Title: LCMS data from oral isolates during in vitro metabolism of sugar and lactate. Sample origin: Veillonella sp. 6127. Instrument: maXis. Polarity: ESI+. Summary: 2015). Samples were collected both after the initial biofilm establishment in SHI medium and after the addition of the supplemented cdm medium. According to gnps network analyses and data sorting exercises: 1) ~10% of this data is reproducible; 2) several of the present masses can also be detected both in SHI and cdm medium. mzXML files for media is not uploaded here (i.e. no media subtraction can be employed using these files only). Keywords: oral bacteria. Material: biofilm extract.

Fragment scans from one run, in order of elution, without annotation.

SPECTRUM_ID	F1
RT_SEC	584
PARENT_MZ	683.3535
201.163  3
226.950  3
243.099  5
341.209  100
342.211  30
343.224  3
365.134  79
365.199  3
366.136  11
367.149  5
371.158  3
438.174  3
450.055  3
503.396  4
509.819  3
560.735  3
585.220  3
678.802  3

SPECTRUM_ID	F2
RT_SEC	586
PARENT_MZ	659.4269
200.030  9
238.947  9
303.239  8
320.947  10
341.208  100
342.214  33
343.211  10
365.137  19
366.142  26
371.939  11
517.129  9
522.324  10
532.012  10
563.916  12
588.827  10
616.177  12
617.179  12
639.770  13

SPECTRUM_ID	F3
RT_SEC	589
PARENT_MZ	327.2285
136.932  3
177.991  4
184.981  5
190.937  4
204.986  3
222.104  4
256.906  4
267.264  4
268.166  5
285.286  4
287.301  4
295.211  6
307.206  4
313.214  4
316.194  4
325.164  4
325.212  22
327.230  100

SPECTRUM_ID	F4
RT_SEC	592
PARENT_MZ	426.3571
99.980  12
121.102  12
138.137  15
222.124  17
267.261  12
269.929  18
288.926  14
289.955  15
326.296  14
367.283  12
372.903  12
376.390  12
391.154  14
396.910  12
409.183  12
411.703  14
421.190  14
426.358  100

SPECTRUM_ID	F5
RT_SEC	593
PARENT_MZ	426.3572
101.011  14
141.957  12
170.996  12
173.009  14
186.098  12
223.914  15
229.960  11
241.084  12
273.976  11
279.029  13
279.205  11
307.157  13
350.935  11
356.414  13
365.145  24
382.433  12
387.180  19
426.358  100

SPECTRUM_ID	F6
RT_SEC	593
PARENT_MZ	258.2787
109.098  18
121.100  9
146.903  11
165.009  9
174.052  11
187.074  9
187.174  14
194.915  10
209.095  12
221.014  12
227.973  12
235.129  9
236.958  11
239.128  12
248.115  18
256.183  12
256.302  24
258.278  100

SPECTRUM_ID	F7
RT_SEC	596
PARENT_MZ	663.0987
107.964  12
139.048  14
238.959  10
270.917  11
297.211  12
322.879  11
357.245  13
359.210  11
361.232  12
375.182  13
427.901  11
521.467  15
556.887  13
561.848  11
575.006  12
603.820  11
659.996  21
663.101  100

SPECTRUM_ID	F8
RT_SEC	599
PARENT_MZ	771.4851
134.999  7
312.947  6
347.172  8
384.245  7
429.366  7
459.836  8
465.332  8
563.964  11
571.803  7
626.431  7
644.006  7
674.356  10
681.959  7
693.467  11
731.036  7
734.673  8
742.353  7
771.484  100

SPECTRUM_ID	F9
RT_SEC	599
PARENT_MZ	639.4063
133.066  10
134.999  10
175.085  12
220.943  13
300.156  11
347.209  11
359.220  16
365.136  10
371.951  12
376.834  12
461.553  12
461.865  10
473.221  11
474.300  12
504.884  12
599.406  10
629.832  10
639.406  100

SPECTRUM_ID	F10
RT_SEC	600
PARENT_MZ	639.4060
145.109  14
184.067  13
186.090  11
230.121  11
313.199  11
328.233  13
335.243  11
337.097  27
341.197  11
343.228  11
391.040  19
504.249  11
541.478  10
543.801  13
551.827  11
597.927  14
599.407  11
639.409  100

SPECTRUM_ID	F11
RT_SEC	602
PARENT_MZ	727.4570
233.162  11
256.878  11
285.112  9
300.932  9
381.208  10
412.305  13
413.260  10
419.165  16
420.187  15
427.323  11
493.245  11
529.142  10
589.542  10
601.338  11
639.399  10
641.413  9
666.888  11
727.459  100

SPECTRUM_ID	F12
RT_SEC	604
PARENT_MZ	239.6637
118.060  14
129.057  17
143.072  23
151.088  14
165.102  17
167.072  15
168.075  14
173.070  12
175.081  12
181.085  10
182.089  18
189.095  19
190.102  11
196.101  21
203.109  9
204.118  45
218.134  100
225.143  98

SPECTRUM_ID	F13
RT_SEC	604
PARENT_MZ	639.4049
134.999  4
171.061  4
186.084  5
207.046  4
231.012  4
327.228  25
337.111  6
338.099  4
365.139  6
384.011  4
425.942  4
481.099  5
497.439  4
539.280  3
553.323  4
590.359  5
637.010  4
639.408  100

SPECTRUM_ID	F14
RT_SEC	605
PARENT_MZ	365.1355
158.966  10
171.124  9
197.082  8
209.190  8
213.164  7
222.956  8
223.211  8
233.113  7
264.253  7
279.854  7
282.875  7
323.218  9
325.214  13
327.227  100
339.898  7
343.212  7
349.267  8
365.137  52

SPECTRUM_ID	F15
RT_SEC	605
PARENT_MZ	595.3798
127.034  9
133.984  7
199.094  8
226.947  8
243.037  7
312.890  7
313.214  8
326.213  7
327.231  14
331.174  7
332.171  8
356.850  8
444.919  8
487.467  11
528.968  7
530.966  9
552.851  7
595.382  100

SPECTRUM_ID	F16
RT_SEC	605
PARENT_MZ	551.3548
183.120  6
194.940  6
214.996  5
227.103  6
252.144  8
269.093  6
303.132  6
327.227  6
328.225  7
339.190  5
341.207  5
387.176  7
446.899  7
465.249  7
465.989  6
488.918  6
518.982  7
551.353  100

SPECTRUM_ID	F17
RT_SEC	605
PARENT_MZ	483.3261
155.013  7
157.092  6
158.013  6
192.958  6
292.233  7
327.227  7
341.305  16
342.303  14
435.256  8
436.265  19
438.862  7
450.292  6
451.291  13
452.300  8
479.325  18
480.327  100
480.514  6
481.334  28

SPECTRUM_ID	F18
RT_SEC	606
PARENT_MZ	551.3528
127.034  10
187.074  6
215.112  6
287.144  6
317.856  7
327.227  6
372.961  8
394.854  6
422.327  6
446.272  8
465.244  6
468.385  6
476.539  7
501.290  6
526.070  7
536.322  7
549.356  6
551.352  100

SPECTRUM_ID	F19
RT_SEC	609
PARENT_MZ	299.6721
112.990  46
119.091  47
121.017  39
124.999  39
184.075  73
187.158  34
189.091  36
214.112  35
226.896  44
240.096  57
240.247  37
257.250  37
261.112  39
262.729  48
282.165  34
290.155  39
291.162  60
299.672  100

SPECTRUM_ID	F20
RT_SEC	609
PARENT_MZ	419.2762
112.049  10
222.089  10
222.881  10
225.038  8
258.040  9
261.025  8
287.267  9
291.166  8
305.169  9
342.364  9
348.196  8
354.182  8
359.023  8
364.090  8
402.137  8
417.234  10
417.490  8
419.273  100

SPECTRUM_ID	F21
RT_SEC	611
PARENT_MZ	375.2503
136.930  16
179.002  12
219.100  14
235.893  12
260.916  11
264.878  11
298.293  13
313.218  18
316.106  14
318.392  13
323.154  12
325.247  14
341.139  16
353.213  14
354.658  14
358.344  15
373.222  13
375.250  100

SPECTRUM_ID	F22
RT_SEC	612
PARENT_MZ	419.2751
142.059  6
149.016  6
171.061  10
172.062  5
225.080  5
232.925  5
244.038  7
257.142  5
320.152  7
321.207  5
345.176  7
351.707  5
359.249  6
363.168  5
368.199  5
397.886  6
401.175  6
419.275  100

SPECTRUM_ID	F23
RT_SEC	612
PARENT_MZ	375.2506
117.050  9
150.124  9
175.918  9
179.964  6
193.088  8
200.977  8
260.912  8
261.134  8
267.128  7
297.126  7
313.215  10
314.212  13
315.130  10
319.942  8
321.200  8
329.128  7
337.203  7
375.252  100

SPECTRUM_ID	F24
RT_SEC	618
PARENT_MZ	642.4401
121.100  44
177.111  37
225.008  37
226.183  43
325.215  73
337.111  68
337.210  40
340.201  57
341.208  65
342.232  38
345.243  39
447.017  41
453.482  38
603.619  41
638.146  40
639.407  75
640.400  60
642.440  100

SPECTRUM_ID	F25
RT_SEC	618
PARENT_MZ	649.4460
131.047  19
224.835  17
235.062  14
280.917  15
309.663  12
327.195  12
327.234  19
328.234  21
329.249  21
365.142  13
395.915  18
433.956  15
539.932  13
564.119  16
594.156  13
616.943  13
647.435  13
649.448  100

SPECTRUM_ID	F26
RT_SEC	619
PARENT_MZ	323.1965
116.055  56
137.028  78
145.066  61
193.149  72
224.942  100
226.953  72
237.853  79
238.990  66
240.867  79
243.202  67
277.098  65
285.153  88
287.239  59
292.689  78
303.237  91
307.273  61
321.232  80
323.197  92

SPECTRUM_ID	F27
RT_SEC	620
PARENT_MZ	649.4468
111.080  13
184.075  12
214.923  13
288.060  11
326.235  12
327.234  32
343.227  14
345.240  13
346.243  14
355.273  14
359.181  11
446.907  12
449.199  13
476.127  17
497.160  12
533.859  12
587.066  14
649.451  100

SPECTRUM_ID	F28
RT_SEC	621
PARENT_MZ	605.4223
196.086  7
238.969  7
272.949  7
286.216  6
293.194  8
307.088  11
327.238  7
331.229  7
332.218  8
354.178  8
408.785  6
427.327  9
443.799  7
448.213  9
550.126  7
576.472  9
579.112  10
605.419  100

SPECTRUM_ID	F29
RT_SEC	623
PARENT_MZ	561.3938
134.999  7
136.928  10
239.901  9
241.121  11
252.922  8
253.140  7
303.156  10
313.059  7
328.247  10
329.886  10
383.368  8
408.033  9
424.833  12
471.993  7
479.123  9
517.179  8
559.515  9
561.395  100

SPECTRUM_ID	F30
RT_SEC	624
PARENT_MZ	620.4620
271.224  41
289.939  23
290.927  24
331.956  41
333.948  35
350.245  30
352.933  19
354.937  22
391.979  20
393.971  36
413.978  32
415.972  29
455.991  33
475.994  41
477.988  95
478.981  20
540.004  100
558.013  45

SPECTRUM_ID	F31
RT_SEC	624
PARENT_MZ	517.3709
193.030  7
245.096  7
359.241  7
372.047  8
375.062  9
393.929  8
415.142  8
447.252  7
452.186  7
461.767  9
468.036  8
472.840  7
474.182  7
477.286  7
477.339  7
485.811  7
488.117  7
517.370  100

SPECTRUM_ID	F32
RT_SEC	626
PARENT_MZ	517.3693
144.073  10
175.910  12
220.934  9
234.888  9
252.868  10
327.222  11
348.163  12
360.941  12
381.091  11
385.176  8
386.871  8
390.811  8
407.884  9
423.296  10
429.202  9
430.963  8
455.892  8
517.368  100

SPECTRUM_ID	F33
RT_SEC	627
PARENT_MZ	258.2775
118.920  9
119.007  19
124.059  13
130.981  11
167.053  11
173.150  10
185.965  12
204.972  13
205.143  6
227.088  14
227.922  14
234.958  11
242.951  14
256.300  11
258.278  100

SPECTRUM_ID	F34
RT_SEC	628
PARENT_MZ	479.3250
154.951  30
158.930  30
173.081  63
174.089  36
255.963  34
303.773  31
317.133  29
320.658  44
329.196  56
338.410  37
354.190  28
402.336  35
402.388  30
415.166  30
434.262  60
435.313  70
441.262  30
479.319  100

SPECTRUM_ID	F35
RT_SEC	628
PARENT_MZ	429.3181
134.923  10
136.926  11
184.072  10
192.953  10
265.887  14
277.873  11
311.291  19
313.200  10
319.202  9
328.096  11
351.274  11
361.194  11
383.185  10
389.208  10
417.816  12
425.228  9
427.290  11
429.316  100

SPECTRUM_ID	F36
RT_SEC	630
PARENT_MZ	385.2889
155.085  12
188.913  14
270.862  10
282.932  12
325.215  19
327.229  30
329.120  10
341.007  12
342.166  10
343.223  10
345.246  10
347.213  11
360.246  10
361.236  10
362.917  10
366.928  11
383.169  23
385.291  100

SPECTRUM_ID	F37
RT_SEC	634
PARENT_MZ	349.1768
180.945  9
192.061  12
208.000  12
254.916  15
260.042  11
263.238  8
264.953  8
265.916  8
301.215  11
303.180  10
303.898  10
307.042  12
309.075  10
324.225  9
347.179  11
347.253  10
347.294  10
349.178  100

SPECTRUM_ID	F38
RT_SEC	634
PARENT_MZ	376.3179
120.084  9
221.917  8
230.958  7
268.933  7
287.230  7
292.866  8
295.201  7
301.218  7
314.148  7
335.203  7
338.981  8
345.231  7
352.996  8
354.144  9
356.144  11
358.310  7
368.978  9
376.318  100

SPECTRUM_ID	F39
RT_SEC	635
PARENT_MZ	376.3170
115.959  8
160.924  9
191.912  11
206.156  9
214.920  7
217.037  7
231.057  7
231.981  7
292.931  9
301.167  8
305.893  7
312.915  7
329.283  8
331.203  9
354.178  7
356.256  8
374.280  7
376.316  100

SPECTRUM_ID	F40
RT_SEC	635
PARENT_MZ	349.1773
152.951  9
156.972  14
172.953  10
189.093  13
192.961  10
225.940  12
237.068  12
253.866  10
257.149  10
264.266  12
280.180  11
285.227  15
300.100  10
310.105  13
317.171  13
338.904  10
341.834  10
349.177  100

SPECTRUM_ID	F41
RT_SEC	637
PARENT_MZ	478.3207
243.836  22
273.258  21
330.371  23
349.025  19
359.253  17
369.036  18
377.201  16
386.186  16
395.123  24
408.761  18
415.188  16
424.165  18
433.185  16
435.890  17
456.215  18
462.280  15
472.317  21
478.316  100

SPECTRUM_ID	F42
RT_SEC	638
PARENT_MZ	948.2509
262.929  10
265.261  10
325.222  14
325.387  9
327.230  100
328.237  33
329.234  10
345.235  8
385.178  11
591.864  8
596.905  9
631.730  9
644.007  36
650.888  9
743.259  11
755.884  8
903.208  8
904.859  8

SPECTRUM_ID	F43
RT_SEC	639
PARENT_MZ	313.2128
118.920  12
136.930  12
149.058  14
149.912  11
152.049  13
199.074  16
208.934  12
214.072  11
232.925  10
241.102  11
241.192  13
252.906  10
257.197  14
267.941  18
268.300  25
278.096  14
297.153  12
313.213  100

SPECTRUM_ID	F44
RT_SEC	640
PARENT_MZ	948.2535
325.209  46
326.219  19
327.229  100
328.230  31
329.235  25
453.177  8
457.832  10
644.011  27
645.007  8
685.768  9
830.024  8
847.651  9
856.423  8
864.707  9
885.987  8
900.864  8
927.715  8
945.285  8

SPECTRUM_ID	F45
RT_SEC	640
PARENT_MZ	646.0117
148.075  11
278.288  10
279.971  11
293.050  11
315.236  9
321.243  9
323.193  10
325.204  11
329.243  9
339.285  11
341.209  11
343.218  16
401.881  9
415.914  10
450.850  10
510.763  11
579.826  10
644.012  100

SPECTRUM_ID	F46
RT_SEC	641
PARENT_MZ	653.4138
193.080  4
266.195  4
325.213  7
327.229  100
328.236  25
329.234  7
330.251  5
331.228  5
349.176  32
349.281  5
350.178  5
353.258  5
356.850  5
365.142  4
457.168  5
467.373  5
509.497  5
562.183  5

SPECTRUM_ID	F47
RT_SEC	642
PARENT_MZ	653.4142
181.023  6
324.228  8
327.229  100
328.229  25
329.203  7
349.174  20
351.252  6
366.871  6
367.191  7
371.862  8
412.257  6
418.874  6
422.830  6
458.893  6
467.377  7
569.787  6
607.336  8
616.170  6

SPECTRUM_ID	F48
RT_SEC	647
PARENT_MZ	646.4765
277.035  13
316.254  11
325.222  11
326.274  10
327.230  20
328.232  17
329.207  9
329.655  11
339.190  10
339.235  9
343.129  18
343.229  13
344.126  9
349.136  9
373.972  9
505.510  10
643.444  9
644.013  100

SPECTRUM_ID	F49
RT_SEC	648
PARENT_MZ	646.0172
164.011  8
245.142  9
271.228  26
272.233  9
327.225  16
327.256  10
329.254  11
330.248  15
343.131  9
345.254  9
364.740  9
370.900  8
376.256  8
516.727  8
598.389  9
644.012  100
644.314  8
646.012  8

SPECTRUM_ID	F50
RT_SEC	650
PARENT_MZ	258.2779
136.075  16
144.099  9
149.044  17
165.007  14
171.113  13
173.022  19
176.006  10
184.929  20
187.169  9
188.068  15
191.975  18
199.012  12
208.135  14
210.961  14
219.103  16
256.301  17
258.278  100

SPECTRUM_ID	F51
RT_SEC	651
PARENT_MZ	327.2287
109.100  7
123.115  7
203.984  7
211.149  7
221.022  7
256.935  6
262.938  6
265.964  7
285.240  9
285.899  7
285.953  8
286.311  15
299.673  10
302.131  7
309.166  10
309.271  7
325.211  11
327.229  100

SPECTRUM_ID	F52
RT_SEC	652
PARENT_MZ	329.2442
96.954  9
165.977  8
180.954  8
204.920  12
235.868  9
239.994  8
269.292  9
271.166  9
273.140  8
274.985  9
279.149  11
286.313  17
287.309  11
288.104  10
291.037  7
296.080  9
327.229  89
329.244  100

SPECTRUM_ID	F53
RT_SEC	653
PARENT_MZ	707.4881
135.115  14
184.073  22
197.983  10
204.972  11
220.026  12
365.136  11
379.058  13
391.220  10
397.239  11
443.808  13
571.556  15
590.751  12
591.878  12
602.969  12
620.948  11
644.015  19
704.555  14
707.491  100

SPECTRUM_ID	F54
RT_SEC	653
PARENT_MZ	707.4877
97.992  6
135.002  7
184.076  24
218.897  7
273.225  9
313.017  7
342.968  9
365.146  7
468.260  8
514.833  6
554.799  6
565.538  7
634.326  11
642.941  7
644.010  14
644.991  6
704.560  9
707.490  100

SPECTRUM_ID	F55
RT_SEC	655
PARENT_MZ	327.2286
107.966  11
149.133  9
162.942  8
188.139  12
207.177  10
217.154  10
280.934  10
285.025  11
285.176  8
285.277  10
286.314  8
287.314  14
311.199  9
324.232  11
324.755  8
325.208  27
327.231  100

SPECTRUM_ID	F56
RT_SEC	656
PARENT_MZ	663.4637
135.006  11
269.223  11
306.948  8
336.899  12
347.194  7
360.857  9
374.877  8
405.199  10
521.451  10
522.452  7
534.792  8
596.239  10
612.827  10
620.774  9
642.653  11
659.982  9
660.987  15
663.463  100

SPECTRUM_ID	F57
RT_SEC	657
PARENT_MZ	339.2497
91.054  13
123.039  16
143.996  12
147.077  13
163.077  11
166.942  10
179.135  13
189.130  12
208.020  16
211.091  15
224.915  12
243.044  12
254.123  11
277.141  16
311.129  13
325.347  15
337.107  20
339.250  100

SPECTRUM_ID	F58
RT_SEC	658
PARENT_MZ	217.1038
111.011  9
131.004  11
135.103  10
149.004  6
158.920  7
167.019  8
169.016  6
171.999  9
177.055  11
186.065  12
196.114  10
204.121  9
205.134  11
212.131  12
217.104  100

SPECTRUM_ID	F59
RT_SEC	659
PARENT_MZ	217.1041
97.996  13
115.009  11
126.024  9
128.950  7
128.984  9
131.001  8
149.094  8
174.988  8
175.122  8
187.125  9
194.967  4
205.086  11
217.103  100

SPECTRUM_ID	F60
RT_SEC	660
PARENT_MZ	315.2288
131.090  14
149.055  7
192.914  9
199.015  11
201.951  12
204.909  7
208.989  9
224.116  10
225.059  9
230.888  7
232.111  8
232.904  12
248.899  7
257.938  8
281.972  10
284.874  9
290.935  10
315.228  100

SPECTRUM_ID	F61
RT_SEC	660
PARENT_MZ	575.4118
192.961  11
214.917  9
240.966  10
300.928  9
305.239  8
329.243  9
447.273  10
465.349  11
469.324  12
486.079  10
491.394  12
498.847  9
515.145  10
527.747  10
529.751  12
532.806  8
555.366  9
575.411  100

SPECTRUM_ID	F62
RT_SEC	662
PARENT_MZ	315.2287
160.034  10
164.968  10
170.105  10
194.937  9
197.099  8
200.199  13
206.119  9
229.976  13
230.861  10
233.122  15
239.138  20
245.894  9
293.906  6
297.163  7
312.355  7
313.214  6
313.357  13
315.231  100

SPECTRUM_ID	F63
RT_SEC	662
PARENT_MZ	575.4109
162.930  14
227.016  10
236.168  10
284.340  10
327.235  11
329.247  10
377.263  9
377.866  8
391.767  9
395.036  9
406.848  10
453.880  9
497.435  12
498.869  9
525.322  8
529.000  11
548.745  10
575.413  100

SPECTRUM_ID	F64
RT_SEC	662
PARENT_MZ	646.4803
96.084  10
271.229  26
297.242  9
315.229  10
322.210  11
325.267  17
328.929  11
341.202  13
341.235  11
363.228  11
376.257  21
395.341  10
469.186  10
493.320  10
614.888  11
644.009  100
644.178  11
646.479  15

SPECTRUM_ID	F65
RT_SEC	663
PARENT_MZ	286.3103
111.115  4
119.087  5
133.101  5
149.094  5
157.057  4
159.116  7
164.110  5
167.148  6
169.104  4
175.112  5
189.134  4
190.898  5
197.138  4
256.250  4
262.925  5
263.087  5
269.221  7
286.311  100

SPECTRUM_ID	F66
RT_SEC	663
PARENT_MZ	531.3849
115.077  7
147.074  7
182.085  8
209.015  9
260.906  7
263.927  8
274.127  6
280.924  6
323.877  10
365.169  7
413.150  8
443.217  6
445.890  10
455.310  7
488.883  7
492.330  7
493.868  9
531.384  100

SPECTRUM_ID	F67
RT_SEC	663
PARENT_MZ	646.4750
128.064  13
271.229  41
272.233  11
304.901  11
322.208  11
343.224  17
350.245  16
353.258  11
366.159  17
391.075  12
448.276  11
461.215  11
474.846  11
505.455  14
587.201  12
593.317  16
642.421  12
644.011  100

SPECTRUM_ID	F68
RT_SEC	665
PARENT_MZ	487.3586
137.007  8
174.980  7
175.085  9
221.938  6
338.952  8
373.907  10
380.889  7
385.158  10
398.795  9
404.154  8
408.934  9
434.856  10
435.171  7
443.831  8
465.860  9
471.318  7
485.320  8
487.359  100

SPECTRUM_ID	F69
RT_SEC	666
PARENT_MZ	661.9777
137.140  9
149.135  10
259.166  11
317.209  12
324.892  10
329.247  13
365.260  13
391.236  11
489.882  10
495.311  10
539.146  11
572.031  11
590.838  10
592.290  13
592.513  9
601.997  9
622.035  11
659.979  100

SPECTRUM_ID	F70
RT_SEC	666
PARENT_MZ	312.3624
171.960  11
189.096  10
212.940  9
215.028  12
220.937  8
238.925  8
249.921  10
250.314  10
258.885  11
264.933  8
264.985  8
268.277  10
269.129  12
280.130  14
290.026  8
309.902  10
310.242  9
312.361  100

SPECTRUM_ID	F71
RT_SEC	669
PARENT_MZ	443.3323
149.097  10
150.131  12
175.114  11
197.183  9
206.928  8
224.936  10
266.117  12
306.945  12
311.189  12
356.959  10
359.940  9
420.819  10
422.159  10
422.306  12
426.308  24
426.817  13
440.506  9
443.336  100

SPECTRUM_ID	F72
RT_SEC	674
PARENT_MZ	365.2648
105.029  4
199.029  6
284.917  5
285.179  4
287.324  4
300.880  5
317.182  4
324.210  4
324.311  5
327.225  8
334.125  5
342.169  4
344.182  4
349.248  4
353.082  5
363.304  5
363.338  4
365.265  100

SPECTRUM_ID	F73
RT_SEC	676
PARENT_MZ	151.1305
120.079  11
121.087  3
132.079  2
134.097  36
135.104  100
136.107  13
151.131  22

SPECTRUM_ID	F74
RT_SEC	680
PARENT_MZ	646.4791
237.225  11
252.238  10
271.228  12
294.285  11
295.279  11
297.246  10
325.274  26
327.281  11
329.242  11
341.227  10
350.245  11
376.257  14
505.452  14
505.492  12
536.843  12
608.238  10
644.005  100
646.483  22
